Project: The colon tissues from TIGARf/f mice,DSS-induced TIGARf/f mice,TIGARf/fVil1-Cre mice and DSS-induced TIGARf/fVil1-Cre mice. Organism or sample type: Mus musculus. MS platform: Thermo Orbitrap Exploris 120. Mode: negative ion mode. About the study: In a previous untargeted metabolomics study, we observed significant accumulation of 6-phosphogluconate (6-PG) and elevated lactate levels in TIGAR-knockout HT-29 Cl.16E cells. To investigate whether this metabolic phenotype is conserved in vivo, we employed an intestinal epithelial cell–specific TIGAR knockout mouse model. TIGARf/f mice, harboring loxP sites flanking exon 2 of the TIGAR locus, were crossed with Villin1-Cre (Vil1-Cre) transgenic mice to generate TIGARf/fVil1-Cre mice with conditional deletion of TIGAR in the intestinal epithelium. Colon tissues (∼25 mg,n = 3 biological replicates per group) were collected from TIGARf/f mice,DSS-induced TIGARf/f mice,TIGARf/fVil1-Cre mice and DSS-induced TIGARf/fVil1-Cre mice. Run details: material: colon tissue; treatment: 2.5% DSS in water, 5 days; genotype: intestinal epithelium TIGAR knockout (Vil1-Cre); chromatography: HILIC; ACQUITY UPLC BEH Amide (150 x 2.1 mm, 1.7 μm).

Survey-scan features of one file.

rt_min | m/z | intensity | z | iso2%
6.77 | 112.986 | 3.4e5 | - | -
6.78 | 121.030 | 2.9e5 | - | -
6.78 | 140.047 | 2.3e5 | - | -
6.78 | 119.947 | 1.9e5 | - | -
6.79 | 165.019 | 6.4e5 | 1 | -
6.79 | 88.040 | 3.9e5 | - | -
6.79 | 121.030 | 3.6e5 | 1 | -
6.81 | 93.021 | 1.6e5 | - | -
6.82 | 228.064 | 3.7e5 | - | -
6.82 | 124.007 | 2.6e5 | - | -
6.82 | 152.002 | 2.5e5 | - | -
6.82 | 134.895 | 1.7e5 | - | -
6.82 | 546.253 | 8.9e5 | 1 | 5
6.82 | 105.019 | 3.3e5 | - | -
6.82 | 210.054 | 2.5e5 | 1 | -
6.83 | 89.024 | 6.9e5 | - | -
6.83 | 109.040 | 1.9e5 | - | -
6.83 | 308.099 | 2.8e5 | - | -
6.84 | 74.025 | 7.2e5 | - | -
6.84 | 103.004 | 6.9e5 | - | -
6.84 | 120.032 | 4.0e5 | 1 | -
6.84 | 114.056 | 2.1e5 | - | -
6.84 | 85.004 | 7.6e5 | - | -
6.84 | 185.057 | 3.3e5 | - | -
6.84 | 158.046 | 1.6e5 | - | -
6.85 | 112.052 | 3.3e5 | - | -
6.85 | 84.046 | 2.8e5 | - | -
6.85 | 93.021 | 2.1e5 | - | -
6.85 | 219.051 | 2.0e5 | - | -
6.85 | 109.041 | 1.4e6 | - | -
6.85 | 319.091 | 1.3e6 | 1 | -
6.85 | 916.370 | 7.2e5 | 1 | -
6.85 | 302.101 | 6.7e5 | 1 | -
6.85 | 118.051 | 6.0e5 | - | -
6.85 | 655.223 | 5.9e5 | 1 | -
6.85 | 105.019 | 5.6e5 | - | -
6.85 | 163.025 | 4.5e5 | - | -
6.85 | 292.072 | 3.5e5 | - | -
6.85 | 741.271 | 3.4e5 | 1 | -
6.85 | 168.043 | 3.0e5 | - | -
6.85 | 101.072 | 2.9e5 | - | -
6.85 | 243.077 | 2.6e5 | - | -
6.85 | 203.104 | 1.9e5 | - | -
6.85 | 111.009 | 1.6e5 | - | -
6.85 | 414.093 | 1.6e5 | - | -
6.86 | 398.119 | 1.2e6 | 1 | -
6.86 | 89.024 | 9.0e5 | - | -
6.86 | 103.004 | 8.6e5 | - | -
6.86 | 135.030 | 6.8e5 | - | -
6.86 | 164.039 | 5.6e5 | - | -
6.86 | 146.060 | 4.0e5 | - | -
6.86 | 257.043 | 3.6e5 | - | -
6.86 | 152.996 | 3.3e5 | - | -
6.86 | 833.296 | 2.9e5 | 1 | -
6.86 | 224.024 | 2.7e5 | - | -
6.86 | 912.326 | 2.7e5 | 1 | -
6.86 | 78.959 | 2.5e5 | - | -
6.86 | 195.051 | 2.3e5 | - | -
6.86 | 576.194 | 2.3e5 | - | -
6.86 | 998.373 | 2.0e5 | - | -
6.86 | 671.197 | 1.9e5 | - | -
6.86 | 125.036 | 1.8e5 | - | -
6.86 | 428.109 | 1.6e5 | - | -
6.86 | 549.175 | 1.5e5 | - | -
6.86 | 88.040 | 4.2e5 | - | -
6.86 | 75.009 | 2.8e5 | - | -
6.86 | 171.006 | 2.8e5 | - | -
6.86 | 78.958 | 1.9e5 | - | -
6.87 | 187.109 | 4.8e5 | - | -
6.87 | 484.168 | 2.6e5 | - | -
6.87 | 260.089 | 1.9e5 | - | -
6.87 | 832.301 | 1.6e5 | - | -
6.87 | 214.049 | 1.0e6 | 1 | -
6.88 | 203.087 | 2.4e5 | - | -
6.88 | 827.318 | 2.2e5 | 1 | -
6.88 | 570.215 | 1.7e5 | - | -
6.88 | 109.041 | 8.5e5 | 1 | -
6.89 | 112.986 | 4.6e5 | - | -
6.89 | 329.087 | 3.1e5 | - | -
6.89 | 145.056 | 2.3e5 | - | -
6.89 | 227.065 | 1.3e6 | 1 | -
6.89 | 167.044 | 2.0e5 | - | -
6.90 | 116.072 | 2.5e5 | - | -
6.90 | 73.030 | 1.2e6 | - | -
6.90 | 203.020 | 2.1e5 | - | -
6.91 | 146.966 | 1.3e6 | - | -
6.92 | 145.014 | 1.3e6 | 1 | 2
6.93 | 285.070 | 7.0e5 | 1 | -
6.93 | 257.028 | 5.5e5 | 1 | -
6.93 | 307.052 | 2.5e5 | - | -
6.93 | 221.004 | 1.9e5 | - | -
6.93 | 300.992 | 1.5e5 | - | -
6.94 | 272.086 | 3.2e5 | 1 | -
6.95 | 88.040 | 3.2e5 | - | -
6.96 | 189.013 | 4.3e5 | - | -
6.98 | 74.025 | 1.0e6 | - | -
6.98 | 204.078 | 4.6e5 | - | -
6.98 | 71.014 | 3.8e5 | - | -
6.98 | 620.310 | 3.3e5 | 2 | -
6.98 | 280.104 | 3.3e5 | - | -
6.98 | 173.093 | 2.6e5 | - | -
6.98 | 72.993 | 2.2e5 | - | -
6.98 | 222.062 | 1.3e6 | 1 | -
6.98 | 85.004 | 8.8e5 | - | -
6.98 | 244.130 | 6.1e5 | 1 | -
6.98 | 164.039 | 4.1e5 | - | -
6.98 | 284.099 | 3.0e5 | - | -
6.98 | 325.125 | 2.8e5 | - | -
6.98 | 83.014 | 1.9e5 | - | -
6.98 | 309.068 | 1.6e5 | - | -
6.99 | 103.004 | 1.0e6 | - | -
6.99 | 159.030 | 9.8e5 | - | -
6.99 | 177.040 | 9.5e5 | 1 | 27
6.99 | 125.024 | 6.5e5 | 1 | -
6.99 | 163.025 | 6.3e5 | 1 | -
6.99 | 85.029 | 5.9e5 | - | -
6.99 | 135.030 | 4.9e5 | - | -
6.99 | 145.051 | 3.6e5 | - | -
6.99 | 367.105 | 3.2e5 | - | -
6.99 | 97.030 | 3.2e5 | - | -
6.99 | 359.119 | 3.1e5 | - | -
6.99 | 225.062 | 2.7e5 | - | -
6.99 | 387.026 | 1.6e5 | - | -
6.99 | 226.120 | 1.6e5 | - | -
6.99 | 242.052 | 7.5e5 | - | -
6.99 | 89.024 | 7.5e5 | - | -
6.99 | 75.009 | 3.2e5 | - | -
6.99 | 129.019 | 2.8e5 | - | -
6.99 | 305.023 | 2.6e5 | - | -
6.99 | 186.038 | 2.5e5 | - | -
6.99 | 223.020 | 2.2e5 | - | -
6.99 | 113.024 | 1.9e5 | - | -
7.00 | 202.079 | 1.1e6 | 1 | -
7.00 | 404.104 | 3.7e5 | 1 | -
7.00 | 200.033 | 2.6e5 | - | -
7.00 | 203.087 | 2.4e5 | - | -
7.00 | 348.086 | 2.3e5 | - | -
7.00 | 131.046 | 5.6e5 | - | -
7.01 | 119.947 | 1.6e5 | - | -
7.01 | 88.040 | 2.8e5 | - | -
7.02 | 116.929 | 2.2e5 | - | -
7.03 | 216.024 | 2.7e5 | - | -
7.03 | 120.032 | 3.1e5 | - | -
7.03 | 113.036 | 1.9e5 | - | -
7.04 | 88.040 | 2.7e5 | - | -
7.04 | 131.046 | 6.5e5 | - | -
7.04 | 143.992 | 2.7e5 | - | -
7.06 | 274.177 | 2.2e5 | 1 | -
7.07 | 200.056 | 3.4e5 | 1 | -
7.07 | 115.004 | 3.3e5 | - | -
7.08 | 296.052 | 1.2e6 | 1 | 2
7.08 | 89.024 | 6.4e5 | - | -
7.08 | 331.072 | 6.3e5 | 1 | -
7.08 | 533.090 | 2.7e5 | 1 | -
7.08 | 78.959 | 2.7e5 | - | -
7.08 | 112.052 | 2.7e5 | 1 | -
7.08 | 378.054 | 2.3e5 | 1 | -
7.08 | 272.089 | 2.3e5 | - | -
7.08 | 451.086 | 1.4e6 | 1 | 3
7.08 | 540.170 | 1.2e6 | 1 | 5
7.08 | 140.012 | 7.7e5 | - | -
7.08 | 152.996 | 5.4e5 | - | -
7.08 | 429.104 | 4.8e5 | 1 | -
7.08 | 688.124 | 4.7e5 | 1 | -
7.08 | 666.142 | 3.3e5 | 1 | -
7.08 | 467.060 | 2.6e5 | 1 | -
7.08 | 903.180 | 1.9e5 | 1 | -
7.08 | 498.355 | 1.8e5 | - | -
7.08 | 925.162 | 1.7e5 | 1 | -
7.08 | 704.098 | 1.6e5 | - | -
7.08 | 615.093 | 1.6e5 | - | -
7.08 | 131.082 | 1.6e5 | - | -
7.08 | 361.090 | 5.6e5 | 1 | 33
7.08 | 135.030 | 4.6e5 | - | -
7.08 | 120.032 | 3.4e5 | - | -
7.08 | 88.040 | 2.6e5 | - | -
7.08 | 398.123 | 2.5e5 | - | -
7.08 | 425.123 | 1.9e5 | - | -
7.08 | 536.064 | 1.6e5 | 1 | -
7.09 | 542.070 | 4.3e5 | 1 | -
7.09 | 87.045 | 2.0e5 | - | -
7.09 | 404.104 | 1.9e5 | 1 | -
7.10 | 131.035 | 6.5e5 | 1 | -
7.10 | 83.025 | 2.4e5 | - | -
7.10 | 352.041 | 1.7e5 | - | -
7.10 | 199.981 | 1.6e5 | - | -
7.11 | 131.083 | 7.3e5 | 1 | -
7.11 | 174.088 | 5.5e5 | 1 | -
7.11 | 103.004 | 2.1e5 | - | -
7.11 | 259.066 | 1.8e5 | 1 | -
7.13 | 256.092 | 1.7e5 | - | -
7.15 | 119.947 | 1.6e5 | - | -
7.17 | 188.056 | 6.9e5 | 1 | -
7.17 | 88.040 | 2.1e5 | - | -
7.17 | 172.958 | 1.9e5 | - | -
7.17 | 305.023 | 1.8e5 | - | -
7.19 | 143.991 | 3.6e5 | - | -
7.20 | 112.052 | 2.3e5 | - | -
7.20 | 78.959 | 2.1e5 | - | -
7.20 | 93.021 | 1.8e5 | - | -
